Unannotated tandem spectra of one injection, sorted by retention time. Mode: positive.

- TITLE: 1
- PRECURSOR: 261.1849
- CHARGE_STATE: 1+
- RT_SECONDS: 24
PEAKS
116.0533,"466"
149.0232,"5205"
205.1236,"567"
261.1844,"10000"
$$$$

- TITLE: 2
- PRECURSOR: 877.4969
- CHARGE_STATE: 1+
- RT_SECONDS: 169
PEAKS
877.4965,"10000"
$$$$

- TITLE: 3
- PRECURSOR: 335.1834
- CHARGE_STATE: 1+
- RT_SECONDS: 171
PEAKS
81.0705,"336"
93.0703,"427"
95.0496,"349"
95.0859,"338"
99.0445,"488"
107.0859,"363"
109.0651,"462"
111.0807,"342"
113.0599,"578"
120.0811,"510"
123.0806,"502"
125.0962,"465"
131.0340,"349"
149.0959,"331"
181.0497,"334"
207.1376,"450"
251.1249,"515"
335.1824,"10000"
$$$$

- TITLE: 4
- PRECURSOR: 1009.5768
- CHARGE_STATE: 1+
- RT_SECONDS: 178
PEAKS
79.0551,"60"
81.0344,"60"
151.0409,"134"
181.0514,"174"
1009.5758,"10000"
$$$$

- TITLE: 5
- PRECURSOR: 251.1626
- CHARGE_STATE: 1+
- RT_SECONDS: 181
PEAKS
81.0704,"1942"
85.0653,"1858"
93.0703,"1997"
95.0859,"2175"
99.0445,"2502"
105.0702,"1942"
107.0858,"2568"
109.0651,"2500"
123.0806,"2190"
133.1012,"2114"
135.0805,"1924"
147.1166,"1959"
175.1117,"2349"
217.1224,"1969"
229.0744,"3042"
233.1533,"2233"
235.1326,"1887"
251.1657,"10000"
$$$$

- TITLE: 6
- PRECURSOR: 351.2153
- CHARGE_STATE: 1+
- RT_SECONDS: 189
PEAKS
93.0702,"422"
95.0859,"462"
99.0443,"762"
107.0858,"513"
109.0650,"729"
111.0806,"361"
119.0856,"431"
123.0805,"549"
125.0960,"515"
135.0804,"406"
149.0958,"430"
153.0909,"400"
165.0910,"369"
167.1063,"410"
183.1037,"334"
293.1717,"735"
333.2097,"614"
351.2198,"10000"
$$$$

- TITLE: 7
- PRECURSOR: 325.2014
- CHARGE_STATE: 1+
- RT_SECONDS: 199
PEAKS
76.0399,"7910"
81.0704,"5962"
93.0703,"7437"
95.0496,"5264"
95.0860,"6514"
99.0445,"10000"
107.0494,"7891"
107.0858,"7896"
109.0651,"6182"
109.1014,"5396"
119.0856,"5220"
121.1013,"5674"
123.0806,"7490"
125.0962,"7515"
127.1119,"5591"
133.1012,"5796"
215.1794,"5396"
325.2041,"6064"
$$$$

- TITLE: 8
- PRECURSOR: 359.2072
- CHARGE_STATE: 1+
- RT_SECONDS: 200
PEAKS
83.0861,"10000"
95.0860,"5850"
97.0652,"4858"
97.1016,"4563"
99.0444,"8120"
107.0859,"6147"
109.0651,"5732"
111.0807,"8486"
123.0806,"4185"
125.0598,"4329"
125.0962,"8730"
135.0806,"4207"
143.0702,"8638"
155.1065,"4333"
167.0702,"5435"
181.0494,"8359"
279.1953,"8403"
359.2105,"4897"
$$$$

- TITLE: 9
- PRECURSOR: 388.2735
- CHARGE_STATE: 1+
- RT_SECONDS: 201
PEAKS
93.0705,"4128"
95.0860,"4741"
97.0652,"4114"
99.0445,"7339"
107.0859,"6895"
109.0650,"4739"
109.1016,"4087"
123.0807,"4641"
125.0962,"10000"
137.0598,"7271"
143.1067,"6714"
163.1118,"4097"
167.0703,"7607"
177.0546,"5547"
181.0495,"9233"
209.0806,"5708"
291.1949,"4045"
307.1908,"4265"
$$$$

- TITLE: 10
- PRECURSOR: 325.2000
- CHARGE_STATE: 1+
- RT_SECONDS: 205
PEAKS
76.0399,"9697"
81.0705,"8579"
83.0497,"6250"
93.0704,"8135"
95.0860,"8496"
97.0652,"6689"
99.0445,"8701"
107.0859,"10000"
109.0650,"6367"
109.1015,"6997"
119.0857,"6914"
121.1014,"6401"
123.0807,"8467"
125.0962,"6968"
127.1118,"7896"
133.1012,"6206"
147.1168,"7866"
325.2036,"7754"
$$$$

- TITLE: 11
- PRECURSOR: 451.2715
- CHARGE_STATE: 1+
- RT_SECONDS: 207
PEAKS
93.0703,"267"
95.0496,"268"
95.0860,"272"
97.0652,"226"
99.0445,"360"
107.0859,"323"
109.0651,"292"
111.0809,"242"
123.0805,"321"
125.0962,"364"
137.0597,"322"
153.0910,"253"
165.0905,"257"
251.1258,"330"
335.1852,"486"
393.2255,"496"
433.2608,"474"
451.2693,"10000"
$$$$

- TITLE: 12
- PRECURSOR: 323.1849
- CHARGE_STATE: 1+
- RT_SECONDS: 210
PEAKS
81.0705,"2612"
83.0497,"2517"
91.0548,"2488"
93.0703,"3594"
95.0496,"2700"
95.0860,"3154"
99.0445,"3909"
107.0859,"3267"
109.0652,"3323"
123.0807,"4031"
125.0963,"2903"
127.1119,"2502"
133.1013,"2439"
135.0806,"4282"
137.0963,"2576"
149.0961,"2864"
153.0911,"2603"
323.1823,"10000"
$$$$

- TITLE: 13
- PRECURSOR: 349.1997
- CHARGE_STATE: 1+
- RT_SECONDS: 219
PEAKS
93.0703,"360"
95.0859,"352"
99.0444,"681"
101.0601,"509"
107.0859,"393"
109.0650,"366"
119.0857,"304"
123.0804,"371"
125.0962,"401"
135.0804,"333"
149.0959,"337"
175.0729,"329"
183.1015,"501"
209.1169,"377"
293.1739,"467"
315.1952,"334"
333.2054,"610"
349.1982,"10000"
$$$$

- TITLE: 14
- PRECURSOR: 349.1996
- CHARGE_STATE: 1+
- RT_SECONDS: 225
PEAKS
93.0703,"476"
95.0860,"386"
99.0444,"814"
107.0859,"521"
109.0651,"554"
123.0807,"523"
125.0963,"861"
135.0805,"382"
145.1010,"403"
149.0961,"437"
167.1067,"365"
183.1014,"439"
189.1275,"368"
209.1200,"372"
293.1743,"380"
315.1954,"415"
333.2057,"784"
349.1985,"10000"
$$$$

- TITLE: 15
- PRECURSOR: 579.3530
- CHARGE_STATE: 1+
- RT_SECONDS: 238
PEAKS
93.0703,"537"
95.0860,"475"
99.0444,"631"
105.0705,"435"
107.0859,"778"
109.0650,"554"
123.0807,"741"
125.0962,"901"
137.0598,"437"
149.0959,"428"
153.0911,"530"
167.0698,"535"
227.1277,"448"
379.2080,"522"
463.2667,"1033"
521.3098,"717"
561.3453,"440"
579.3519,"10000"
$$$$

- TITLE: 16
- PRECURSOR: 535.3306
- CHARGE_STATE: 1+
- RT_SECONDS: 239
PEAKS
93.0704,"328"
95.0498,"368"
95.0859,"301"
99.0444,"348"
107.0859,"466"
109.0651,"382"
109.1016,"291"
123.0807,"374"
125.0963,"530"
137.0597,"431"
251.1251,"371"
309.1673,"659"
335.1823,"394"
379.2089,"329"
419.2436,"479"
477.2853,"387"
517.3175,"547"
535.3282,"10000"
$$$$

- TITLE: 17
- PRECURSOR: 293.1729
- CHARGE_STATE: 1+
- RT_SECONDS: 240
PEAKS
81.0704,"4075"
93.0703,"6191"
95.0860,"5781"
99.0444,"5942"
99.0808,"5308"
105.0702,"3945"
107.0858,"6108"
119.0857,"3936"
121.1014,"3767"
123.0419,"6470"
123.0806,"5874"
125.0962,"4780"
127.1118,"4092"
133.1012,"3821"
135.0805,"3589"
147.1167,"4429"
149.0960,"3945"
293.1772,"10000"
$$$$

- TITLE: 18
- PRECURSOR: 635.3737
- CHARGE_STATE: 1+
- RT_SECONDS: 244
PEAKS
81.0705,"936"
83.0497,"834"
91.0547,"703"
93.0704,"1029"
95.0497,"1155"
95.0861,"980"
97.1016,"850"
107.0858,"1014"
109.0650,"944"
123.0803,"979"
125.0962,"1483"
131.0854,"722"
135.0806,"905"
153.0908,"792"
189.1130,"895"
227.1277,"1462"
309.1671,"667"
635.3780,"10000"
$$$$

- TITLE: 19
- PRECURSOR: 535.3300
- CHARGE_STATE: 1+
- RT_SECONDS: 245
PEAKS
81.0705,"388"
93.0703,"356"
95.0498,"404"
95.0860,"375"
99.0445,"455"
107.0859,"647"
109.0653,"477"
123.0807,"385"
125.0962,"787"
137.0598,"468"
145.1012,"378"
149.0960,"389"
335.1836,"682"
393.2245,"362"
419.2433,"599"
477.2856,"614"
517.3201,"431"
535.3277,"10000"
$$$$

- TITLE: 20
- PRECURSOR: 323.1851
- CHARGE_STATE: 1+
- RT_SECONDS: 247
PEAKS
81.0704,"4753"
93.0703,"5264"
95.0860,"6216"
97.0289,"4856"
97.0652,"4983"
99.0445,"5229"
99.0808,"4761"
107.0859,"6616"
109.0651,"4963"
109.1015,"4338"
123.0806,"6138"
125.0962,"4983"
135.0806,"5571"
153.0909,"6328"
154.1226,"5205"
289.1793,"4785"
307.1952,"4412"
323.1882,"10000"
$$$$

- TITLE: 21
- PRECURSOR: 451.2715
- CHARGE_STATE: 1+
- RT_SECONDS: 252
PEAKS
81.0705,"932"
93.0702,"1147"
95.0861,"1344"
99.0445,"1147"
107.0858,"1231"
109.0651,"944"
109.1015,"904"
121.1015,"948"
123.0807,"1168"
125.0962,"1561"
133.1013,"917"
137.0595,"1499"
163.1116,"869"
165.0909,"891"
227.1272,"1071"
351.2144,"1000"
433.2574,"889"
451.2720,"10000"
$$$$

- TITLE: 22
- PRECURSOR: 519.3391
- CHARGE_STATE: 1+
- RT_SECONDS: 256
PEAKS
81.0705,"547"
93.0704,"533"
95.0496,"578"
95.0859,"589"
97.0652,"447"
99.0445,"787"
107.0859,"743"
109.0652,"579"
109.1015,"514"
111.0809,"468"
119.0860,"472"
121.0651,"407"
121.1016,"460"
123.0807,"473"
125.0962,"865"
149.0960,"434"
184.0730,"953"
519.3357,"10000"
$$$$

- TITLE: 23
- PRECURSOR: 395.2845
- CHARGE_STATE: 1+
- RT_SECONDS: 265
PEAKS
81.0704,"5605"
85.0653,"4333"
93.0703,"5713"
95.0861,"6855"
99.0445,"7021"
107.0858,"9370"
109.0652,"5557"
109.1016,"5264"
121.1013,"4700"
123.0806,"5508"
125.0963,"10000"
127.1118,"7251"
133.1013,"5054"
149.0962,"4863"
155.1065,"5615"
177.0546,"4600"
209.1172,"6753"
209.1533,"4724"
$$$$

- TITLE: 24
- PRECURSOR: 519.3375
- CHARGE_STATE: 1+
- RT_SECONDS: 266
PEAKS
81.0705,"600"
83.0497,"463"
93.0704,"724"
95.0497,"474"
95.0861,"637"
99.0445,"839"
107.0859,"804"
109.0651,"555"
109.1014,"524"
119.0859,"457"
121.1014,"600"
123.0806,"505"
125.0963,"988"
133.1014,"470"
149.0963,"568"
184.0735,"530"
461.2935,"623"
519.3357,"10000"
$$$$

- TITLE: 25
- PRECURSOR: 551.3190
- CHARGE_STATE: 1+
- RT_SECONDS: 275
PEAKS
81.0706,"2274"
83.0498,"2290"
93.0704,"2378"
95.0860,"3262"
97.1017,"1980"
99.0445,"2927"
107.0858,"4290"
109.0652,"2467"
109.1013,"2151"
111.0810,"2059"
123.0806,"2517"
125.0962,"4741"
133.1013,"1952"
153.0910,"2356"
193.1210,"2632"
227.1310,"2637"
251.1261,"1935"
551.3146,"10000"
$$$$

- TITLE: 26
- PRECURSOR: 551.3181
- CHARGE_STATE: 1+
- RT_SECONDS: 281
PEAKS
81.0704,"4014"
93.0703,"3777"
95.0497,"3311"
95.0859,"4299"
97.0653,"2722"
97.1015,"2844"
99.0444,"3018"
105.0701,"3359"
107.0858,"4727"
109.0652,"3096"
109.1014,"3740"
123.0806,"4695"
125.0962,"4875"
133.1010,"2778"
165.0928,"2856"
184.0737,"2637"
193.1205,"3027"
551.3146,"10000"
$$$$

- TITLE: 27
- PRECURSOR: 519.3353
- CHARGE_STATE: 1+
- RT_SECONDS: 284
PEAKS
81.0705,"793"
93.0704,"581"
95.0496,"515"
95.0859,"873"
99.0444,"426"
105.0701,"538"
107.0858,"1069"
109.0650,"649"
109.1015,"736"
119.0858,"424"
121.1012,"641"
123.0805,"571"
125.0963,"1000"
133.1013,"631"
135.0803,"551"
149.0958,"582"
153.0911,"508"
519.3340,"10000"
$$$$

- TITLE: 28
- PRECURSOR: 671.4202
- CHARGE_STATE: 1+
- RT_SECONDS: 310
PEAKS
81.0705,"7148"
83.0862,"4358"
89.0602,"5874"
93.0704,"6128"
95.0860,"9302"
97.1016,"5347"
105.0702,"5801"
107.0859,"10000"
109.0651,"4224"
109.1016,"8550"
119.0857,"4988"
121.1015,"5728"
125.0963,"8950"
133.1012,"4768"
149.0961,"4929"
189.1142,"4739"
227.1306,"4939"
357.1466,"8301"
$$$$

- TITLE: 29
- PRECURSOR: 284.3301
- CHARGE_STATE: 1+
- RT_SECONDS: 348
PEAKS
81.0705,"80"
83.0869,"61"
85.1018,"86"
88.0763,"79"
95.0868,"83"
109.1025,"54"
111.0817,"54"
240.2356,"69"
284.3307,"10000"
$$$$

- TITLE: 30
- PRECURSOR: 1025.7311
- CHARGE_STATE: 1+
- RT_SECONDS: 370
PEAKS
87.0446,"248"
89.0604,"436"
105.0704,"296"
117.0912,"229"
133.0862,"292"
174.1580,"245"
309.2817,"280"
310.2760,"228"
1025.7319,"10000"
$$$$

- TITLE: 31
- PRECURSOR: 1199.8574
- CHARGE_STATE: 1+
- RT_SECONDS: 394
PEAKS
81.9800,"543"
233.9283,"495"
371.1006,"496"
1184.7261,"605"
1199.8563,"10000"
$$$$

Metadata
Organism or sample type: Homo sapiens
Mass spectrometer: Q Exactive
Preparation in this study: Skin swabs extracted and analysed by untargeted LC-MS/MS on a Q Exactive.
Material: skin swab
Data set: MS Person Group 2
